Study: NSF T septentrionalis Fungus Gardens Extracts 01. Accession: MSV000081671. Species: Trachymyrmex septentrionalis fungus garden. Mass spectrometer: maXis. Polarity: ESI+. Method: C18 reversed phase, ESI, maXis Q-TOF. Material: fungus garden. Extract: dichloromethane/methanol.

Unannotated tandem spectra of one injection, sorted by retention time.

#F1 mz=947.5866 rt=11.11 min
strong (>30%): 669.293 947.588
medium (5-30%): 247.199 379.211 399.236 445.320 461.236 609.256 668.299 670.286 671.263 917.580 943.714 945.671

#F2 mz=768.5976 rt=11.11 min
strong (>30%): 368.206 424.268 480.332
medium (5-30%): 289.258 312.142 350.189 409.377 423.370 425.277 442.279 526.401 766.554 766.612 766.651

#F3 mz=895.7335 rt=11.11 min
strong (>30%): 539.239 540.245 615.256 893.558 893.718 895.727
medium (5-30%): 319.226 599.497 613.484 614.251 616.261 891.618 891.674 892.622

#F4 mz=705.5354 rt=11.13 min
strong (>30%): 286.147 593.404 703.501 703.545 705.540
medium (5-30%): 287.002 287.152 292.127 304.154 350.168 434.291 462.293 462.326 605.527

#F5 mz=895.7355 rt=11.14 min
strong (>30%): 539.246 615.255 893.557 893.714 895.734
medium (5-30%): 219.048 235.043 291.223 540.242 552.388 615.505 616.263 616.498 891.613

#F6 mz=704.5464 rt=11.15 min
strong (>30%): 245.118 286.145 304.155 322.161 434.294 462.282 463.283 704.537
medium (5-30%): 190.122 287.144 350.163 416.282 435.294 592.416

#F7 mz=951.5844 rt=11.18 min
strong (>30%): 568.267 951.578
medium (5-30%): 583.250 651.278 654.295 678.621 717.442 893.709 895.730 934.577 948.164 948.654 948.755 949.730

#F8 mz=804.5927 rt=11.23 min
strong (>30%): 804.594
medium (5-30%): 217.156 333.250 337.201 369.145 510.223 521.301 580.349 605.457 643.394 683.014 692.459 745.571 802.575

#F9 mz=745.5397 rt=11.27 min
strong (>30%): 335.222 433.305 742.500 743.545 745.542
medium (5-30%): 317.195 434.319 450.291 461.331 505.311 532.541 657.447 683.898 743.587

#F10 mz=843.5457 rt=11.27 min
strong (>30%): 565.242
medium (5-30%): 196.166 269.244 295.223 297.207 313.098 323.260 503.242 504.245 533.247 547.411 566.259 587.451 660.558

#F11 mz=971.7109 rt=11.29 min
strong (>30%): 248.214 365.172 366.215 421.274 423.185 543.297 740.586 818.513 843.622 857.650 890.719 967.661 968.720 969.727

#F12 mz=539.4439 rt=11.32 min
strong (>30%): 282.283
medium (5-30%): 207.097 228.146 235.128 281.310 283.287 299.310 310.305 368.224 413.226 428.116 537.258 537.304 537.378

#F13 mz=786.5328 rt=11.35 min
strong (>30%): 495.268 551.327 552.331 607.389 608.392 663.456
medium (5-30%): 496.272 609.397 664.466

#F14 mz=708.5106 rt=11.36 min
strong (>30%): 495.262 551.328 552.335 607.391 608.402
medium (5-30%): 447.283 496.268 647.425 663.448 663.496 664.456
weak (<5%): 553.331 687.441 688.469

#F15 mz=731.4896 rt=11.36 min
strong (>30%): 686.442 687.438
medium (5-30%): 495.260 551.334 607.389 608.402 647.421 648.440 662.440 688.443 691.922 692.395 720.384 721.382

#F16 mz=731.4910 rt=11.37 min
strong (>30%): 647.425 686.439 687.444
medium (5-30%): 551.333 552.324 607.396 648.418 649.428 662.453 663.311 663.449 688.432 721.399 722.369

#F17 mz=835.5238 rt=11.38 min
strong (>30%): 173.078 239.096 299.065 355.070 356.066
medium (5-30%): 223.065 281.049 283.033 285.012 357.069 371.104 416.031 429.092 685.433

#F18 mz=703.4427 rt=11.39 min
strong (>30%): 685.432 686.443
medium (5-30%): 205.017 233.174 237.113 251.125 491.307 551.337 607.394 661.457 687.447 701.401
weak (<5%): 459.290 688.558

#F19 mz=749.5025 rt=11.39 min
strong (>30%): 495.262 551.329 607.395 664.463 685.427 687.447
medium (5-30%): 310.723 336.202 441.211 491.332 496.276 552.334 608.391 747.643

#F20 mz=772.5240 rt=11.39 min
strong (>30%): 495.268 551.333 552.326 607.393 663.459
medium (5-30%): 294.239 347.240 552.365 579.400 603.528 608.389 608.421 610.531 686.414

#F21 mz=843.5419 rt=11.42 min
strong (>30%): 503.241 565.243 566.247
medium (5-30%): 504.248 521.253 567.252 843.550

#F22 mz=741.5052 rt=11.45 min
strong (>30%): 741.504
medium (5-30%): 377.303 739.479
weak (<5%): 217.201 231.206 241.161 259.240 409.372 413.360 421.369 433.300 475.273 551.341 737.489

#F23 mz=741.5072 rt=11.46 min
strong (>30%): 741.508
medium (5-30%): 245.221 705.582
weak (<5%): 287.267 309.123 324.155 327.152 368.331 377.319 378.333 422.350 435.331 471.195 576.984

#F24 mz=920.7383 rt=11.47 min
strong (>30%): 569.216 570.222 641.300 645.231 920.739
medium (5-30%): 626.511 639.286 642.300 646.236 647.252 799.552 917.572 917.653 918.580

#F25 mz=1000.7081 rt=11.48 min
strong (>30%): 1000.709
medium (5-30%): 183.070 251.167 397.149 401.339 406.197 455.315 467.263 530.311 805.556 882.761 913.497 940.692 998.707

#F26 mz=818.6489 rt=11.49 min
strong (>30%): 818.641
medium (5-30%): 184.111 288.115 308.144 312.266 326.160 420.278 436.277 661.526 705.445 706.516 815.064 815.820 816.066

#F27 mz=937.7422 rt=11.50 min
strong (>30%): 809.616 810.633 935.582 937.734
medium (5-30%): 503.243 534.255 579.260 607.251 608.267 638.281 655.471 714.509 835.643 881.759

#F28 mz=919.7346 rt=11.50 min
strong (>30%): 569.215 919.729
medium (5-30%): 570.223 599.492 637.485 639.284 639.474 640.293 641.291 645.234 915.675 916.676 917.605 917.715

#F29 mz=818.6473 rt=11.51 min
strong (>30%): 818.650
medium (5-30%): 191.069 550.400 631.410 663.531 706.529 749.595 816.620
weak (<5%): 325.148 429.276 436.270 463.292 660.529 706.617

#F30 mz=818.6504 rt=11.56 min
strong (>30%): 818.648
medium (5-30%): 223.101 325.157 660.520 662.531 706.518 707.529
weak (<5%): 285.159 313.098 375.244 464.278 504.409 532.406 549.380

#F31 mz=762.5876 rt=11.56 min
strong (>30%): 760.595 762.590
medium (5-30%): 365.224 383.367 452.392 529.481 538.333 604.494 606.466 607.488 650.482 694.601 707.624 759.589

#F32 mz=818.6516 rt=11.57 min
strong (>30%): 818.651
medium (5-30%): 295.081 392.282 420.273 662.536 663.539 706.530 707.481 707.535 708.543
weak (<5%): 393.289 551.413 576.385 764.546

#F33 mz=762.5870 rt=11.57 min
strong (>30%): 650.462 706.631 762.593
medium (5-30%): 251.171 382.219 438.283 448.344 494.349 606.480 607.475 651.463 695.617 759.543 759.608

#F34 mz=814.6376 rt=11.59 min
strong (>30%): 221.076 249.076 267.085 295.080 305.141 313.090 314.096 323.150 369.158 531.322 550.415 662.544 706.577 811.606

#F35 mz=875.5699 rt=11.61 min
strong (>30%): 592.271 593.280 594.279 597.272 871.561 872.569 873.558 875.567
medium (5-30%): 533.254 534.250 565.261 595.275 831.598 873.708

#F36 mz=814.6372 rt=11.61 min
strong (>30%): 295.076 313.093
medium (5-30%): 221.084 267.086 277.077 285.102 296.090 306.149 313.130 323.152 370.156 383.212 550.404 812.599

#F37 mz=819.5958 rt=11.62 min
strong (>30%): 817.574 819.597
medium (5-30%): 263.155 504.404 548.413 550.415 662.558 663.537 706.536 707.473
weak (<5%): 251.110 324.146 472.252 759.588

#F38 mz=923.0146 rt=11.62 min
strong (>30%): 578.286 799.556 800.552 919.564 919.651 919.741 920.562 920.656 920.734 923.010
medium (5-30%): 534.260 563.265 571.230 622.277

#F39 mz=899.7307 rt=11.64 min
strong (>30%): 565.245 625.266 885.554
medium (5-30%): 503.242 521.248 537.254 538.255 581.276 606.244 607.255 624.257 626.263 769.597 886.554

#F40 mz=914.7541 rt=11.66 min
strong (>30%): 293.101 311.115 505.353 599.505 615.496 632.260 633.262 671.517 742.604 783.612 911.557 911.722 912.677 914.746

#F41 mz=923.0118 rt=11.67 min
strong (>30%): 362.160 919.553 919.652 919.736 920.569 920.650 920.732 923.015
medium (5-30%): 563.265 564.272 578.283 622.275 799.561 800.554

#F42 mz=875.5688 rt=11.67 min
strong (>30%): 592.262 593.268 594.276 595.283 596.266 871.567 872.576 873.570 873.643 875.565
medium (5-30%): 534.256 553.275 554.278 598.271

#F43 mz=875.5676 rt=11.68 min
strong (>30%): 592.261 593.267 594.269 597.277 871.557 872.562 872.628 873.567 873.627 875.580
medium (5-30%): 565.257 577.506 598.267 690.474

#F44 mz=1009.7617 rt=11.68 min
strong (>30%): 406.186
medium (5-30%): 224.106 337.082 349.122 366.157 388.175 404.173 407.192 413.303 424.192 441.297 810.636 1005.715 1006.704

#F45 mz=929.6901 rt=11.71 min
strong (>30%): 929.684
medium (5-30%): 209.119 259.090 314.106 363.156 521.254 557.273 592.257 599.504 650.290 651.276 823.563 926.661 927.674

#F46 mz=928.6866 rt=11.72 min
strong (>30%): 928.687
medium (5-30%): 288.156 313.088 591.260 646.230 650.264 651.276 652.285 653.301 868.662 925.545 926.525 926.665 926.744

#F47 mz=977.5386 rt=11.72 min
strong (>30%): 631.255 632.249 871.499 872.506 909.555 910.553 975.702
medium (5-30%): 211.067 282.282 555.228 593.215 873.512 911.574 912.745

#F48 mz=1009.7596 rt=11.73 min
strong (>30%): 370.171 404.177 406.187 578.330 1006.700 1009.758
medium (5-30%): 360.180 388.175 407.198 443.212 518.307 954.727 1005.713 1007.680

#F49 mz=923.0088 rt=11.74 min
strong (>30%): 380.167 591.260 592.260 677.295 919.558 919.637 919.733 920.552 920.736 923.014
medium (5-30%): 362.160 593.275 609.262 920.688

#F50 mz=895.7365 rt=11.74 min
strong (>30%): 592.261 593.259 769.598 893.701 895.729
medium (5-30%): 337.139 563.501 575.275 595.279 612.285 613.478 637.483 672.864 770.622

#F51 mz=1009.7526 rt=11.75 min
strong (>30%): 388.172 406.187 407.184 424.188 941.777
medium (5-30%): 191.112 198.183 361.174 461.289 490.314 655.209 932.144 1005.199 1006.735

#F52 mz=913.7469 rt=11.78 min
strong (>30%): 461.359 487.376 599.501 631.251 632.253 741.596 742.604 771.607 781.602 895.735 896.744 909.560 910.550 913.746

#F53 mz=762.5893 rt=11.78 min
strong (>30%): 650.460 762.591
medium (5-30%): 538.331 651.469
weak (<5%): 237.175 290.130 336.218 420.279 452.156 502.334 606.477 613.406 702.597 759.594

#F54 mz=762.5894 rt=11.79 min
strong (>30%): 650.463 762.591
medium (5-30%): 538.343 651.466
weak (<5%): 306.130 427.214 474.328 492.328 494.369 520.321 539.338 548.402 604.469 606.470

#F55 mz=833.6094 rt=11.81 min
strong (>30%): 833.610
medium (5-30%): 208.138 391.281 722.475 773.591 831.590
weak (<5%): 175.109 221.083 240.101 285.101 286.099 416.041 547.316 775.596

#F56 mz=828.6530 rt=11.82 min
strong (>30%): 267.085 268.087 285.096
medium (5-30%): 239.096 261.072 265.077 286.104 307.272 379.213 550.247 567.399 674.523 758.489 801.661

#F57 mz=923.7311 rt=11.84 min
strong (>30%): 362.160 922.016
medium (5-30%): 319.219 363.164 380.169 381.174 542.222 683.282 907.541 919.577 920.566 920.653 920.744 921.743

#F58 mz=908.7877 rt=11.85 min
strong (>30%): 576.269 601.517 662.304 663.309 904.562
medium (5-30%): 461.362 520.250 575.269 575.504 577.518 661.301 781.592 905.563 906.573

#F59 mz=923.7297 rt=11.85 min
strong (>30%): 922.008
medium (5-30%): 360.175 362.157 363.162 380.172 381.179 657.269 683.282 684.280 907.526 919.739 920.552 920.739 921.743

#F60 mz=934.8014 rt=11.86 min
strong (>30%): 807.622 809.626 810.628 931.710
medium (5-30%): 599.497 601.520 602.518 682.511 695.525 765.603 766.600 783.612 919.725 930.693

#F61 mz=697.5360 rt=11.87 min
strong (>30%): 239.125 317.173
medium (5-30%): 199.150 240.130 278.183 318.182 417.260 419.244 495.353 633.446 646.418 695.020 695.553 697.544

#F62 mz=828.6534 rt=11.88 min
strong (>30%): 215.170 247.068 265.066 266.079 268.086 273.124 285.104 302.105 307.228 335.253 353.152 412.196 551.277 719.465

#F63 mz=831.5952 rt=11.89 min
strong (>30%): 831.596
medium (5-30%): 265.069 267.084 268.079 283.083 285.099 351.214 379.212 719.464 829.586 829.683
weak (<5%): 247.130 266.072 591.385

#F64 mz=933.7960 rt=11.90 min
strong (>30%): 601.520 807.603 809.626 929.680 930.690 931.693
medium (5-30%): 323.107 599.505 600.510 603.534 604.532 682.524 765.593 919.723

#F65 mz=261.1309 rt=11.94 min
strong (>30%): 261.134
medium (5-30%): 177.097

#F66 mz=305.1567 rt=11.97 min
strong (>30%): 305.155
medium (5-30%): 188.149 201.092 217.880 222.089 230.880 239.872 257.160 303.183
weak (<5%): 233.901

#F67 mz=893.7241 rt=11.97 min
strong (>30%): 889.572 890.575
medium (5-30%): 888.564 891.582 893.715

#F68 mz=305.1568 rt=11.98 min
strong (>30%): 305.158
medium (5-30%): 239.875 247.202 287.133
weak (<5%): 175.109 299.299

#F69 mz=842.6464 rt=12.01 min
strong (>30%): 842.646
medium (5-30%): 297.107 305.204 351.214 397.196 759.571 838.684 839.713 840.513 840.633
weak (<5%): 370.219 499.307 503.423 701.615

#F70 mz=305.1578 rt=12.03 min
strong (>30%): 305.157
weak (<5%): 203.128 232.127 303.139

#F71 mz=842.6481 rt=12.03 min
strong (>30%): 842.647
medium (5-30%): 247.157 840.633
weak (<5%): 298.277 303.240 331.192 477.324 690.541 708.612 719.497 728.532 730.521 771.599 824.672

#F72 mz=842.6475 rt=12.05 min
strong (>30%): 842.648
medium (5-30%): 840.628
weak (<5%): 235.100 305.218 315.198 323.223 349.708 395.323 477.309 613.469 614.482 664.623 709.614 730.513

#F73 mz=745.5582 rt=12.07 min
strong (>30%): 745.557
medium (5-30%): 633.433 743.543
weak (<5%): 184.077 237.219 335.177 385.261 521.313 523.359 634.427 635.437 727.551 741.441 743.494

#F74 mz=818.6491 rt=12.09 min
strong (>30%): 591.494 706.525 818.652
medium (5-30%): 187.160 261.217 306.138 362.286 559.383 580.285 592.508 594.405 660.514 707.516 815.539

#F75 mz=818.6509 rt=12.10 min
strong (>30%): 313.274 591.496 592.504 818.653
medium (5-30%): 195.006 335.250 336.136 353.268 589.484 593.522 706.541 731.461 815.640 815.953

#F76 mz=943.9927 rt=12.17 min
strong (>30%): 665.607 682.636 683.642 943.986
medium (5-30%): 262.113 286.986 365.358 393.316 438.709 490.765 545.779 684.628 684.661 941.776

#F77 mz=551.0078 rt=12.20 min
strong (>30%): 235.896 325.871 340.319 355.082 386.451 394.465 398.965 411.197 412.482 432.508 441.494 497.461 499.592 528.993

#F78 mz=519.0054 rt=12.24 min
strong (>30%): 228.893 250.944 282.288 371.409 392.782 395.477 396.002 424.473 424.989 433.945 433.993 451.495 452.716 498.503

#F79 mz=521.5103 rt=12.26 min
strong (>30%): 250.936 302.867 386.474 386.978 395.488 406.260 428.263 433.481 442.482 445.768 451.489 453.944 456.757 480.505

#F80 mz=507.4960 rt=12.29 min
strong (>30%): 303.297 314.842 334.266 336.889 341.843 359.830 377.466 395.484 414.467 424.481 431.939 442.483 451.494 461.707

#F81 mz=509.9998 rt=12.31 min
strong (>30%): 242.945 312.971 339.988 377.467 386.473 395.482 431.186 433.480 442.477 442.988 450.823 451.494 475.747 480.498

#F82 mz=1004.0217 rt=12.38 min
strong (>30%): 943.989
medium (5-30%): 230.892 346.967 469.902 568.792 715.318 750.373 775.651 790.938 810.598 858.530 923.013 944.998 1001.987

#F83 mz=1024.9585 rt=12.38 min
strong (>30%): 1001.948 1002.967 1003.932
medium (5-30%): 252.891 854.051 921.996 983.930 985.938 1005.964 1011.941 1011.979 1012.937 1013.918 1024.958

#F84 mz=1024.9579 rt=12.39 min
strong (>30%): 983.929 1001.940 1002.936 1003.941
medium (5-30%): 230.893 842.159 922.006 943.981 985.949 1004.956 1011.865 1011.932 1013.920 1024.970

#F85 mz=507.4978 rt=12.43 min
strong (>30%): 276.036 320.835 328.965 336.800 358.887 395.483 410.057 421.840 422.491 433.940 433.978 439.452 451.500 487.127

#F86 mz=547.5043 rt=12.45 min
strong (>30%): 223.970 305.247 350.905 359.955 378.798 378.901 413.760 424.976 449.245 450.288 453.989 462.991 466.459 510.444

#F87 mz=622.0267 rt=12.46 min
strong (>30%): 622.035
medium (5-30%): 262.976 308.064 358.957 369.229 376.220 411.875 424.479 431.859 462.883 465.499 467.291 480.205 500.693

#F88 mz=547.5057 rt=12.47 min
strong (>30%): 168.934 222.970 285.820 384.453 386.470 419.030 421.496 422.956 433.478 445.298 479.461 482.696 528.786 545.961

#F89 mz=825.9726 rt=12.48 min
strong (>30%): 825.962
medium (5-30%): 221.223 432.859 504.315 527.966 592.153 599.688 659.219 671.914 686.114 691.003 723.686 822.041 823.004

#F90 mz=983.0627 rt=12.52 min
strong (>30%): 922.018
medium (5-30%): 303.086 465.854 488.203 561.739 657.745 690.733 798.915 882.505 915.913 923.028 943.971 948.980 969.479

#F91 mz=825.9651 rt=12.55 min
strong (>30%): 825.976
medium (5-30%): 376.796 388.868 525.128 548.710 578.733 615.591 642.826 693.955 709.582 805.392 822.040 822.993 823.048
